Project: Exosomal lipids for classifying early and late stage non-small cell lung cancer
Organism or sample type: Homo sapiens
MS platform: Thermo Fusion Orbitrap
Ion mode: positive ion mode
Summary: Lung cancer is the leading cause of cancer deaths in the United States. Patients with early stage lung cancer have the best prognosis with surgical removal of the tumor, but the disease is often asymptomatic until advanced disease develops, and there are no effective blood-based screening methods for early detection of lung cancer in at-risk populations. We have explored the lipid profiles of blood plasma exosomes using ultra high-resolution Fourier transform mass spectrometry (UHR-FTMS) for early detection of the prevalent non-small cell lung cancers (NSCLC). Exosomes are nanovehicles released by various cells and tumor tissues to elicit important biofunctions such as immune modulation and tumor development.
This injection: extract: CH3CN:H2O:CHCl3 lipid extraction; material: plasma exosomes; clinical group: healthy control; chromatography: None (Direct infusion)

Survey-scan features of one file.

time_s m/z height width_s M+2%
42 195.123 2.3e7 33 -
42 909.868 3.5e6 22 -
42 282.191 2.1e6 65 -
42 430.389 1.2e6 65 -
42 428.373 6.3e5 49 -
42 402.358 5.7e5 65 -
42 369.428 4.0e5 65 -
42 922.880 3.3e5 27 -
42 885.788 3.3e5 33 -
42 883.843 3.0e5 27 -
42 769.711 2.6e5 22 -
42 444.405 2.6e5 60 -
42 728.604 2.6e5 49 -
42 829.726 2.3e5 27 -
42 850.786 2.1e5 65 -
42 449.360 2.1e5 54 -
42 173.078 1.8e5 54 -
42 402.228 1.7e5 49 -
42 494.405 1.6e5 65 -
42 433.331 1.4e5 60 -
42 399.326 1.4e5 70 -
42 512.416 1.4e5 60 -
42 560.379 1.3e5 70 -
42 516.353 1.3e5 65 -
42 687.560 1.2e5 27 -
42 712.645 1.2e5 65 -
42 458.322 1.2e5 81 -
42 442.316 1.1e5 65 -
42 399.347 1.1e5 65 -
42 635.411 1.0e5 38 -
42 415.325 1.0e5 49 -
42 692.458 1.0e5 33 -
42 496.421 8.6e4 76 -
42 428.382 8.0e4 44 -
47 239.149 3.9e7 59 -
47 344.228 5.1e6 92 -
47 327.201 2.2e6 87 -
47 522.597 7.6e5 232 -
47 301.126 7.4e5 60 -
47 675.678 7.0e5 226 -
47 647.459 6.9e5 54 -
47 342.212 6.8e5 81 -
47 419.316 4.3e5 65 -
47 668.619 3.7e5 76 -
47 399.251 3.6e5 60 -
47 353.136 3.6e5 54 -
47 441.298 3.0e5 49 -
47 391.284 2.0e5 178 -
47 608.385 2.0e5 70 -
47 447.347 2.0e5 119 -
47 528.499 1.6e5 60 -
47 486.343 1.2e5 60 -
47 472.363 1.0e5 60 -
47 648.432 9.6e4 49 -
47 547.359 9.5e4 44 -
53 239.149 3.5e7 16 -
53 283.175 1.3e7 81 -
53 413.266 1.2e5 65 -
53 418.222 8.6e4 49 -
53 472.327 8.0e4 38 -
53 639.524 7.4e4 70 -
53 901.805 7.3e4 135 -
58 738.647 9.7e4 215 -
58 502.316 8.3e4 215 -
64 300.202 3.1e7 54 -
64 680.633 1.2e5 215 -
64 253.128 1.0e5 59 -
64 442.301 1.0e5 49 -
64 540.447 8.7e4 44 -
69 256.175 2.5e7 81 -
69 550.629 5.7e6 226 9
69 257.099 7.4e5 70 -
69 638.608 5.4e5 113 -
69 279.093 5.1e5 199 -
69 316.212 4.6e5 226 -
69 400.379 4.5e5 97 -
69 326.217 4.2e5 70 -
69 696.650 3.7e5 81 -
69 564.359 3.2e5 119 -
69 328.205 3.0e5 76 -
69 565.567 2.3e5 178 -
69 682.487 2.3e5 226 -
69 306.160 2.2e5 70 -
69 173.449 2.2e5 70 -
69 322.134 1.8e5 65 -
69 768.533 1.3e5 81 -
69 782.570 8.9e4 199 -
69 430.265 8.5e4 75 -
69 386.326 8.2e4 75 -
69 326.181 8.1e4 75 -
69 229.118 7.9e4 97 -
69 369.110 7.5e4 65 -
69 534.312 7.2e4 38 -
74 753.614 1.6e6 226 -
74 663.454 8.7e5 226 -
74 369.352 2.9e5 92 -
74 758.222 1.4e5 232 -
74 760.585 1.0e5 130 -
74 235.206 9.8e4 48 -
74 304.248 9.3e4 135 -
74 530.403 8.9e4 161 -
74 429.240 8.5e4 91 -
74 790.515 8.0e4 86 -
74 465.334 7.5e4 27 -
74 448.218 7.3e4 43 -
74 310.310 7.3e4 188 -
74 578.660 6.6e4 32 -
80 228.196 8.2e4 210 -
80 372.259 8.1e4 97 -
85 202.078 3.4e6 237 -
85 173.450 3.5e5 27 -
85 353.209 1.6e5 161 -
85 259.190 1.0e5 215 -
85 789.898 6.6e4 172 -
85 359.204 6.1e4 129 -
91 204.089 1.5e5 237 -
91 371.147 5.3e4 38 -
96 239.149 2.0e7 22 -
96 219.027 1.0e5 118 -
96 310.201 6.5e4 167 -
96 218.139 5.5e4 27 -
101 199.169 9.9e4 215 -
107 300.204 5.7e4 27 -
107 195.124 5.0e4 75 -
112 512.504 7.1e4 102 -
112 652.624 5.3e4 43 -
112 674.672 5.2e4 48 -
123 1213.432 8.8e4 32 -
123 776.599 7.4e4 102 -
123 873.774 5.3e4 167 -
123 446.123 4.5e4 140 -
123 448.350 4.0e4 38 -
128 256.175 8.9e6 38 -
128 195.123 8.5e6 70 -
128 761.589 4.4e4 118 -
128 418.265 4.4e4 75 -
134 415.212 9.1e4 167 -
134 846.754 5.7e4 48 -
139 338.342 3.7e6 226 -
139 680.480 2.3e6 226 -
139 664.457 3.9e5 226 -
139 1215.747 5.4e4 118 -
139 445.288 4.9e4 32 -
139 540.535 4.8e4 151 -
139 474.291 3.9e4 54 -
144 278.211 9.3e4 178 -
144 313.366 5.6e4 129 -
144 200.201 5.4e4 108 -
144 538.539 5.2e4 124 -
144 274.274 4.2e4 86 -
144 664.624 4.1e4 32 -
144 204.084 3.9e4 135 -
144 313.274 3.9e4 43 -
150 1213.496 1.1e5 54 -
155 671.574 4.8e4 108 -
160 193.143 5.0e5 226 -
160 371.101 3.1e5 226 -
160 261.185 2.4e5 226 -
160 256.300 8.3e4 188 -
160 432.238 5.7e4 140 -
160 281.175 4.8e4 59 -
160 234.134 4.5e4 145 -
160 271.319 4.2e4 48 -
160 756.635 3.9e4 43 -
160 690.618 3.7e4 59 -
166 203.086 8.9e5 237 -
166 445.120 3.7e5 226 -
166 447.117 7.5e4 162 -
166 463.878 5.8e4 124 -
166 379.916 5.4e4 108 -
166 504.846 3.8e4 81 -
166 352.321 3.8e4 54 -
166 531.865 3.4e4 102 -
171 321.315 9.6e4 205 -
171 538.162 8.8e4 210 -
171 366.373 8.0e4 183 -
171 687.548 7.5e4 178 -
171 373.098 5.8e4 172 -
171 430.265 5.4e4 75 -
171 686.418 5.3e4 113 -
177 701.410 4.5e5 210 -
177 300.326 1.1e5 215 -
177 696.607 1.1e5 140 -
177 217.084 9.0e4 113 -
177 760.219 4.9e4 65 -
177 358.332 4.4e4 81 -
177 850.728 3.9e4 38 -
177 700.572 3.3e4 43 -
177 217.180 3.2e4 59 -
182 498.901 1.9e5 97 -
182 566.889 1.7e5 102 -
182 634.876 1.3e5 92 -
182 556.860 1.0e5 124 -
182 583.879 8.9e4 124 -
182 624.847 6.0e4 92 -
182 573.850 5.6e4 102 -
182 667.840 4.4e4 48 -
182 895.715 3.8e4 65 -
187 488.872 7.5e4 108 -
187 485.290 3.7e4 54 -
187 426.270 3.3e4 38 -
193 376.298 4.5e5 215 9
193 514.875 6.8e4 102 -
193 437.875 5.6e4 92 -
193 352.898 4.6e4 92 -
193 652.624 3.7e4 70 -
193 719.854 3.7e4 86 -
198 239.149 1.0e7 92 -
198 256.175 6.5e6 81 -
198 876.801 1.3e5 43 -
198 822.482 9.1e4 156 -
198 1213.252 7.3e4 43 -
198 578.660 6.1e4 140 -
198 259.282 5.3e4 140 -
198 410.472 5.2e4 151 -
198 328.357 4.9e4 70 -
198 533.341 4.6e4 43 -
198 524.604 4.5e4 65 -
198 458.322 4.5e4 38 -
198 229.118 3.8e4 54 -
198 316.285 3.7e4 43 -
198 354.212 3.1e4 43 -
204 420.885 8.5e4 70 -
204 1213.209 6.5e4 43 -
204 388.128 5.4e4 156 -
204 167.070 4.9e4 81 -
204 681.637 4.9e4 135 -
204 692.835 4.8e4 70 -
204 218.139 4.2e4 124 -
209 430.914 1.9e5 108 -
209 362.926 1.2e5 81 -
209 515.891 7.9e4 135 -
209 1213.193 6.4e4 27 -
209 651.866 5.5e4 108 -
209 709.825 3.9e4 32 -
214 226.951 3.5e5 124 -
214 447.904 1.0e5 129 -
214 446.888 7.9e4 140 -
214 216.923 6.8e4 162 -
214 294.939 6.0e4 102 -
214 582.863 5.5e4 118 -
214 904.833 3.9e4 70 -
214 664.624 3.7e4 54 -
214 414.296 3.5e4 86 -
214 204.093 3.2e4 97 -
220 239.149 6.1e6 16 -
220 242.925 9.6e4 199 -
220 1213.080 7.5e4 27 -
220 243.942 6.4e4 172 -
220 425.286 5.5e4 140 -
220 850.728 4.2e4 32 -
220 381.298 3.3e4 38 -
220 232.897 3.3e4 70 -
225 737.546 6.4e4 156 -
225 378.900 5.8e4 135 -
225 674.672 4.4e4 65 -
230 194.147 5.1e4 151 -
230 703.416 4.6e4 81 -
230 810.601 3.7e4 92 -
230 352.321 3.2e4 43 -
241 345.231 2.3e5 32 -
241 686.200 6.6e4 151 -
241 831.805 3.4e4 32 -
252 1216.751 3.8e4 27 -
257 235.169 1.8e6 188 -
257 345.231 3.1e5 22 -
257 241.143 2.2e5 27 -
257 333.204 1.2e5 22 -
257 227.128 9.0e4 48 -
257 279.232 8.6e4 27 -
257 369.384 8.1e4 113 -
257 301.165 7.5e4 27 -
257 692.480 7.3e4 43 -
257 320.207 7.2e4 27 -
257 281.175 7.0e4 54 -
257 295.227 7.0e4 22 -
257 341.232 6.9e4 22 -
257 360.150 6.8e4 70 -
257 284.170 6.3e4 43 -
257 274.165 5.8e4 38 -
257 207.102 5.8e4 48 -
257 350.181 5.7e4 22 -
257 203.107 5.4e4 113 -
257 610.650 3.9e4 81 -
274 202.081 1.1e3 47 -
274 203.084 1.1e3 41 -
274 219.080 5.5e2 47 -
274 202.070 4.6e2 41 -
274 201.065 3.6e2 29 -
274 202.089 2.2e2 29 -
280 214.065 9.4e2 47 -
280 203.087 8.5e2 35 -
280 216.081 7.9e2 47 -
280 187.338 3.3e2 29 -
286 190.073 6.8e2 47 -
286 201.644 3.1e2 41 -
292 204.089 2.7e4 29 -
292 204.093 7.7e3 47 -
292 205.101 3.0e3 47 -
292 1585.124 8.9e2 35 -
292 345.209 3.6e2 35 -
292 776.669 3.6e2 47 -
292 202.084 2.6e2 41 -
298 202.079 2.9e3 41 -
298 201.070 2.7e3 41 -
298 345.168 4.6e2 41 -
298 190.078 4.2e2 47 -
303 189.070 4.0e3 47 -
303 215.073 1.9e3 47 -
303 202.083 5.6e2 47 -
309 200.062 1.4e3 18 -
309 202.069 2.6e2 41 -
327 716.333 1.0e5 33 -
332 546.400 2.7e6 27 3
332 590.426 2.7e6 27 5
332 634.453 2.5e6 27 5
332 502.374 2.3e6 22 4
332 678.479 2.2e6 27 -
332 458.348 1.7e6 27 -
332 722.505 1.7e6 27 5
332 353.136 1.1e6 22 -
332 548.504 1.0e6 87 8
332 766.531 9.8e5 27 8
332 384.217 9.4e5 22 -
332 419.316 6.4e5 27 -
332 414.321 5.6e5 27 -
332 810.557 4.9e5 27 -
332 427.378 4.7e5 22 -
332 399.251 4.7e5 22 -
332 682.547 4.3e5 22 -
332 638.520 4.1e5 22 -
332 371.146 4.0e5 27 -
332 732.374 3.8e5 27 -
332 726.573 3.7e5 27 -
332 444.405 3.6e5 27 -
332 441.298 3.1e5 33 -
332 449.360 3.0e5 22 -
332 447.347 2.6e5 44 -
332 391.284 2.5e5 44 -
332 594.494 2.3e5 27 -
332 369.110 2.3e5 33 -
332 604.442 2.1e5 22 -
332 560.416 2.1e5 27 -
332 436.309 1.9e5 27 -
332 402.228 1.9e5 27 -
332 414.296 1.9e5 27 -
332 770.599 1.8e5 27 -
332 468.390 1.8e5 22 -
332 472.275 1.8e5 43 -
332 530.369 1.8e5 27 -
332 854.584 1.8e5 27 -
332 574.395 1.8e5 27 -
332 648.468 1.7e5 27 -
332 553.459 1.7e5 92 -
332 852.802 1.7e5 49 -
332 512.416 1.7e5 27 -
332 486.343 1.6e5 27 -
332 618.421 1.6e5 33 -
332 556.442 1.6e5 27 -
332 457.272 1.6e5 44 -
332 706.474 1.5e5 22 -
332 348.181 1.5e5 22 -
332 591.385 1.5e5 22 -
332 389.113 1.5e5 22 -
332 692.494 1.4e5 22 -
332 662.448 1.4e5 27 -
332 550.468 1.4e5 27 -
332 723.464 1.3e5 22 -
332 635.411 1.3e5 27 -
332 516.390 1.3e5 27 -
332 604.406 1.3e5 44 -
332 594.161 1.3e5 33 -
332 413.266 1.3e5 44 -
332 528.499 1.2e5 22 -
332 560.379 1.2e5 27 -
332 485.204 1.2e5 33 -
332 600.468 1.2e5 27 -
332 547.359 1.1e5 27 -
332 418.222 1.1e5 27 -
332 750.341 1.1e5 27 -
332 397.295 1.1e5 22 -
332 679.438 1.1e5 22 -
332 624.330 1.1e5 22 -
332 554.463 1.1e5 44 -
332 584.473 1.1e5 49 -
332 692.458 1.1e5 33 -
332 736.521 1.1e5 33 -
332 370.295 1.0e5 32 -
332 480.335 1.0e5 33 -
332 476.264 1.0e5 27 -
332 472.363 1.0e5 27 -
332 442.316 1.0e5 22 -
332 814.625 1.0e5 27 -
332 980.278 9.9e4 22 -
332 465.334 9.7e4 22 -
332 648.432 9.6e4 33 -
332 441.321 9.6e4 27 -
332 683.283 9.6e4 38 -
332 399.347 9.2e4 27 -
332 767.490 9.2e4 22 -
